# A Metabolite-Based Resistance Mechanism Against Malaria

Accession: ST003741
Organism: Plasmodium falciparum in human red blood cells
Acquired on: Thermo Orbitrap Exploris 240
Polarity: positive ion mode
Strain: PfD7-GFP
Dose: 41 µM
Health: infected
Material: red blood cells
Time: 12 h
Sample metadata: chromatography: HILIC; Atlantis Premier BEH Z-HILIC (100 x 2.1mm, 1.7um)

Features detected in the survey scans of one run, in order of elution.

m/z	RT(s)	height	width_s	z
175.0863	63	2.5e5	13	1
243.1826	63	6.6e4	10	2
172.9768	63	4.3e4	6	-
194.1173	64	2.6e5	8	-
81.0168	67	4.7e5	5	-
130.1588	67	3.4e5	6	-
168.0653	67	1.5e5	5	-
388.3165	68	4.3e4	31	-
97.0394	69	1.8e5	9	-
124.0584	70	5.0e4	17	-
61.0105	71	6.3e4	5	-
88.0755	72	2.7e5	22	1
111.0915	73	4.7e5	5	-
168.0653	73	2.9e5	6	1
374.3008	73	4.8e4	19	1
83.0602	74	2.0e5	6	1
375.3212	76	2.2e5	18	1
85.0758	76	5.3e4	22	-
60.0443	77	3.0e5	9	-
115.1228	77	9.2e4	18	-
287.1539	77	5.8e4	26	-
368.2637	77	4.9e4	13	-
334.3373	79	1.2e5	22	-
710.5169	79	4.9e4	15	-
146.9801	81	1.1e5	12	-
343.3314	81	7.3e4	17	-
378.3573	81	5.5e4	12	-
708.5103	82	3.7e5	15	1
310.2221	82	1.1e5	7	-
364.3417	82	1.1e5	23	-
322.2583	82	5.4e4	17	-
448.3627	82	5.0e4	15	-
265.1643	82	4.3e4	6	-
144.9819	83	2.1e5	11	-
432.2798	83	1.6e5	9	-
476.3060	83	1.0e5	18	1
520.3317	83	9.3e4	13	1
352.2324	83	6.3e4	17	-
326.3776	83	5.1e4	20	-
281.2947	83	4.7e4	16	-
150.0547	84	2.5e5	12	-
287.0804	84	2.0e5	21	-
388.2537	84	1.9e5	15	-
253.2635	84	1.2e5	15	-
228.2683	84	1.0e5	16	-
556.4412	84	6.2e4	25	-
256.2996	84	5.5e4	17	-
338.2533	84	4.4e4	18	-
347.1597	85	4.8e5	3	-
212.0915	85	4.4e5	4	-
428.3728	85	3.9e5	4	-
344.2274	85	3.3e5	13	1
361.1389	85	3.2e5	3	-
283.1748	85	2.3e5	14	1
328.2326	85	2.0e5	6	1
393.1652	85	1.8e5	5	1
198.0758	85	1.8e5	4	-
315.1336	85	1.4e5	8	-
360.3620	85	9.4e4	20	-
181.1697	85	5.9e4	4	-
564.3580	85	5.9e4	10	1
277.1044	86	4.7e5	4	-
426.3572	86	4.5e5	3	-
80.0204	86	4.0e5	17	-
167.1540	86	3.5e5	4	-
188.1278	86	2.7e5	4	-
333.1441	86	2.0e5	6	1
214.2527	86	1.4e5	7	-
414.3571	86	1.1e5	3	-
321.1306	86	1.0e5	4	-
328.2134	86	8.0e4	4	-
269.2585	86	6.4e4	3	-
228.2319	86	4.4e4	5	-
690.1087	87	1.4e5	4	-
182.1901	87	6.9e4	7	-
325.2482	87	5.2e4	13	-
217.1044	88	4.7e5	5	-
284.1871	88	2.5e5	4	-
664.1600	88	1.3e5	14	-
133.0857	88	1.0e5	8	-
256.1559	88	9.5e4	4	-
194.1173	88	8.6e4	5	-
283.1907	88	6.4e4	5	-
261.1113	88	6.3e4	4	-
298.1856	88	5.8e4	8	-
212.1490	88	4.5e5	5	-
89.0595	88	1.5e5	4	-
468.3888	88	1.2e5	30	-
68.2426	89	1.8e5	4	-
680.4782	89	1.6e5	5	-
452.3939	89	1.4e5	30	-
186.9807	89	7.3e4	8	-
653.1402	89	5.5e4	5	-
661.2336	90	3.0e5	7	1
512.4148	90	1.4e5	30	-
698.1427	90	1.2e5	10	-
336.3104	90	1.1e5	25	-
705.2430	90	1.0e5	4	-
540.4461	90	6.8e4	20	-
820.2939	91	4.3e5	4	-
186.2214	91	4.0e5	8	-
686.1688	91	1.7e5	45	-
674.2164	91	1.6e5	8	-
482.4045	91	1.6e5	236	-
154.2947	91	9.4e4	13	-
76.0392	92	4.7e5	68	-
154.0452	92	4.2e5	6	-
655.2070	92	3.4e5	7	1
675.2118	92	3.2e5	25	1
660.1659	92	2.8e5	7	-
803.2964	92	2.6e5	7	1
154.0430	92	1.7e5	7	-
154.2959	92	1.6e5	5	-
73.0229	92	1.6e5	7	-
438.3782	92	1.5e5	229	-
615.6717	92	1.3e5	7	-
341.2430	92	1.2e5	7	-
632.1697	93	3.5e5	12	1
61.0105	93	2.5e5	9	-
301.9570	93	2.0e5	6	-
380.3366	93	1.4e5	33	-
526.4306	93	1.3e5	28	-
496.4200	93	1.1e5	25	-
288.2529	93	8.5e4	9	-
124.0584	94	4.9e5	8	-
120.0476	94	4.8e5	6	-
720.2341	94	2.0e5	17	-
173.5486	94	1.9e5	5	-
139.1228	94	1.6e5	7	-
394.3525	94	1.4e5	154	-
76.9109	94	1.2e5	6	-
96.0476	94	1.2e5	5	-
350.3260	94	1.0e5	42	-
660.2121	95	2.2e5	19	-
62.0183	95	1.9e5	7	-
631.1618	95	1.8e5	19	-
589.1476	95	8.5e4	12	-
144.0653	95	7.6e4	15	-
184.1693	96	4.0e5	3	-
100.1119	96	8.8e4	6	-
146.1538	98	2.2e5	3	-
707.2213	98	1.3e5	59	-
682.1676	98	1.2e5	36	-
251.1850	99	1.1e5	129	-
80.0492	99	7.0e4	18	-
244.1904	99	5.5e4	9	-
195.1224	100	4.1e5	23	1
139.0500	100	2.7e5	5	-
217.1543	100	9.7e4	5	-
721.2369	100	5.8e4	17	-
183.0760	100	4.7e4	6	-
570.4565	101	7.4e4	92	-
678.1762	101	5.7e4	21	-
61.0476	101	2.2e5	52	-
101.0707	101	6.9e4	11	-
287.1538	101	6.8e4	16	-
188.1642	101	6.6e4	8	-
452.3212	101	4.9e4	119	-
132.1017	102	2.7e5	129	-
337.0362	102	1.2e5	4	-
807.2367	102	8.3e4	6	-
321.0624	102	7.6e4	4	-
145.0316	102	7.1e4	5	-
402.2329	102	5.5e4	14	-
81.0252	103	1.0e5	8	-
143.0813	103	5.4e4	6	-
294.2270	103	5.3e4	16	-
527.4335	103	4.3e4	8	-
835.2857	104	4.4e5	6	1
146.1174	104	7.0e4	4	-
600.4660	104	5.6e4	4	-
857.2670	104	5.0e4	5	-
341.2429	104	4.4e4	20	-
102.1275	105	3.5e5	8	-
616.2367	105	1.2e5	27	-
617.1361	105	9.3e4	30	-
364.3416	105	8.2e4	118	-
661.2166	105	7.4e4	20	-
226.1798	105	5.3e4	20	-
706.2187	106	2.4e5	62	-
466.3158	106	1.2e5	9	-
617.2306	106	6.7e4	13	-
79.0305	106	5.1e4	11	-
256.2995	106	4.9e4	56	-
111.0915	107	2.1e5	27	-
540.4465	107	5.8e4	19	-
203.1387	108	6.1e4	6	-
88.1119	108	5.7e4	10	-
638.1527	108	4.9e4	6	-
229.1988	108	4.8e4	12	-
704.1535	108	4.6e4	6	-
634.1855	108	4.3e4	5	-
168.0700	109	1.2e5	12	-
168.0689	109	1.1e5	12	-
782.2415	109	6.6e4	14	-
167.1540	109	6.3e4	20	-
664.1966	109	5.3e4	24	-
648.1668	109	4.4e4	10	-
171.1489	110	3.0e5	48	1
212.0722	110	1.9e5	14	-
358.2066	110	8.6e4	12	-
118.1224	110	7.7e4	6	-
190.0471	110	7.1e4	9	-
805.2753	110	5.5e4	6	-
87.0263	110	5.2e4	18	-
211.0758	110	4.3e4	15	-
293.1492	111	5.7e4	6	-
483.3420	111	5.4e4	10	-
781.2385	112	1.5e5	11	-
151.0581	113	2.4e5	16	-
168.0615	113	9.1e4	7	-
155.1064	113	4.9e4	23	-
296.2580	113	4.7e4	11	-
169.0623	113	6.9e4	12	-
81.0252	113	5.5e4	11	-
616.2021	114	3.0e5	20	-
556.4415	115	7.7e4	44	1
662.2375	115	4.4e4	26	-
791.2419	117	3.7e5	9	1
159.0471	117	2.3e5	10	-
795.2490	117	9.7e4	10	1
83.0602	118	2.9e5	32	-
162.0572	118	5.5e4	11	-
63.9975	119	5.3e4	14	-
251.0771	120	1.4e5	7	-
520.3314	120	4.3e4	30	-
258.1696	121	2.5e5	7	1
309.2267	121	7.9e4	211	-
758.2202	121	4.6e4	30	-
314.1805	122	1.1e5	13	-
266.1383	123	1.2e5	9	-
408.3678	123	9.2e4	201	-
160.1078	123	7.8e4	6	-
397.1535	123	7.6e4	10	-
146.9801	123	7.3e4	21	-
654.1310	123	5.6e4	30	-
756.1842	124	5.1e4	8	-
170.0809	125	3.5e5	4	-
651.1444	125	2.5e5	31	-
97.0758	125	1.3e5	24	-
244.1540	125	1.2e5	11	-
267.1448	125	7.8e4	12	-
130.0860	125	1.3e5	9	-
616.2461	125	5.8e4	18	-
171.1489	126	2.9e5	20	-
280.2631	126	4.5e4	18	-
353.0472	127	1.3e5	8	-
424.3626	127	1.1e5	217	-
135.1028	127	4.8e4	9	-
195.1224	128	3.7e5	15	-
130.0861	128	1.7e5	8	-
692.1829	128	8.2e4	5	-
671.1755	128	5.9e4	36	-
653.1396	129	7.3e4	31	1
171.0842	130	2.5e5	5	1
375.3213	130	5.5e4	22	-
83.0602	131	2.6e5	7	-
184.9853	131	2.4e5	112	-
100.1119	131	1.9e5	11	-
388.3165	131	4.4e4	27	-
690.1091	133	1.0e5	36	-
194.1172	135	1.4e5	5	-
652.1481	135	9.1e4	41	-
336.3104	135	9.0e4	120	-
246.0969	135	7.4e4	7	-
861.2658	135	6.1e4	8	1
722.1181	135	5.0e4	47	-
195.1224	136	3.9e5	7	-
152.0704	136	2.8e5	15	-
84.0806	136	2.0e5	58	-
785.2498	136	1.3e5	13	1
253.2635	136	8.8e4	35	-
270.1545	136	6.8e4	13	-
275.1099	136	5.9e4	13	-
298.1856	136	5.2e4	17	-
331.1608	136	4.9e4	9	-
83.0602	137	2.7e5	7	1
136.0616	138	3.6e5	7	-
347.1233	138	1.5e5	10	1
334.3373	138	9.2e4	216	-
751.2305	138	6.6e4	11	1
253.1278	138	4.9e4	13	-
348.1074	138	4.9e4	10	-
196.0773	138	4.9e4	14	-
706.1442	139	6.0e4	40	-
377.1450	141	2.6e5	12	-
136.0616	142	3.6e5	6	-
190.0894	144	1.2e5	23	1
692.1059	144	5.0e4	35	-
192.1591	145	6.1e4	11	-
378.1484	145	4.8e4	12	-
195.1225	146	3.8e5	16	-
674.1345	146	9.7e4	33	1
83.0602	149	3.1e5	13	-
61.0476	149	1.7e5	23	-
81.0168	150	3.1e5	19	-
181.0829	150	2.6e5	4	-
268.1038	150	9.8e4	17	-
138.0426	150	2.3e5	4	-
200.0850	150	1.5e5	9	-
616.2185	150	9.9e4	52	-
774.1970	151	4.7e4	7	-
182.1034	152	4.2e5	12	1
188.0663	152	1.2e5	13	-
122.0962	152	9.4e4	207	-
208.1329	152	4.7e4	18	-
324.1047	153	4.3e4	9	-
616.2087	155	2.5e5	31	-
83.5799	155	8.1e4	17	-
375.0090	155	7.0e4	14	-
175.9985	155	4.4e4	13	-
751.2220	156	9.9e4	17	-
681.4817	156	6.6e4	27	-
261.1305	156	5.0e4	28	-
325.9941	156	4.9e4	9	-
76.0392	157	3.4e5	4	-
176.0048	157	1.5e5	17	-
137.9872	157	8.1e4	15	-
360.3620	157	8.0e4	181	-
258.9526	158	4.8e4	15	-
195.0986	159	1.5e5	15	-
230.9822	159	6.7e4	15	-
328.0109	159	6.6e4	10	-
279.9971	159	5.5e4	16	-
466.3016	159	4.9e4	19	-
750.2189	160	2.2e5	17	-
616.2023	160	1.8e5	11	-
274.0811	160	1.0e5	11	-
137.0521	160	1.0e5	11	-
137.0376	160	7.2e4	12	-
176.9995	161	1.9e5	17	-
296.0692	161	1.3e5	15	-
158.1537	161	1.1e5	17	-
137.0234	161	6.0e4	9	-
137.0698	161	4.4e4	10	-
307.1220	162	1.8e5	16	-
139.0498	162	1.5e5	14	-
311.0398	162	8.2e4	17	-
376.0067	162	4.3e4	12	-
76.0391	162	4.0e5	12	-
84.0806	162	2.0e5	46	-
137.0399	162	1.6e5	4	-
209.1017	162	1.0e5	14	-
251.1387	162	8.1e4	15	-
137.0532	162	7.2e4	5	-
239.9686	162	5.5e4	15	-
616.1235	162	4.5e4	17	-
254.1595	162	4.4e4	18	-
168.0652	163	3.9e5	7	-
137.0498	163	3.3e5	6	-
137.0504	163	1.6e5	4	-
680.4786	163	1.2e5	40	-
432.2797	163	7.1e4	190	-
182.0863	163	6.3e4	16	-
277.1043	163	5.4e4	26	-
137.0246	163	4.8e4	8	-
337.1325	164	1.9e5	15	1
276.1009	164	1.2e5	16	-
226.1006	166	8.8e4	17	-
302.1957	166	6.5e4	14	-
663.4524	166	6.4e4	37	-
232.1347	166	5.7e4	9	-
118.0609	167	6.2e4	14	-
728.1891	168	3.1e5	29	1
90.0548	168	2.0e5	146	-
124.0391	168	1.9e5	6	-
94.0649	168	1.1e5	12	-
229.0114	168	4.6e4	22	-
76.0392	169	3.6e5	6	-
81.0168	169	2.1e5	19	-
166.0721	169	1.2e5	13	-
744.1637	169	1.1e5	15	1
154.0452	169	5.2e4	36	-
234.1505	170	5.3e4	11	-
168.0653	171	4.3e5	19	-
435.1753	171	5.0e4	7	-
68.5759	172	4.2e5	18	-
308.1315	172	1.9e5	6	1
124.0391	172	1.8e5	7	-
64.0157	172	1.1e5	75	-
436.1954	172	9.4e4	6	-
307.1351	172	8.5e4	7	-
329.0608	172	6.9e4	7	-
616.2275	172	5.9e4	18	-
328.0643	172	4.6e4	6	-
336.1627	173	3.4e5	7	1
335.1664	173	1.8e5	7	-
676.2073	173	1.6e5	11	1
335.1424	173	1.2e5	7	-
338.1784	173	1.1e5	6	-
310.1471	173	8.3e4	6	-
334.1460	173	7.4e4	7	-
337.1820	173	6.1e4	6	-
434.1789	173	5.7e4	6	-
435.1992	173	5.1e4	6	-
349.1579	173	5.1e4	7	-
337.1582	173	4.6e4	6	-
309.1508	173	4.5e4	6	-
76.0392	174	3.4e5	7	-
674.1344	174	1.0e5	20	-
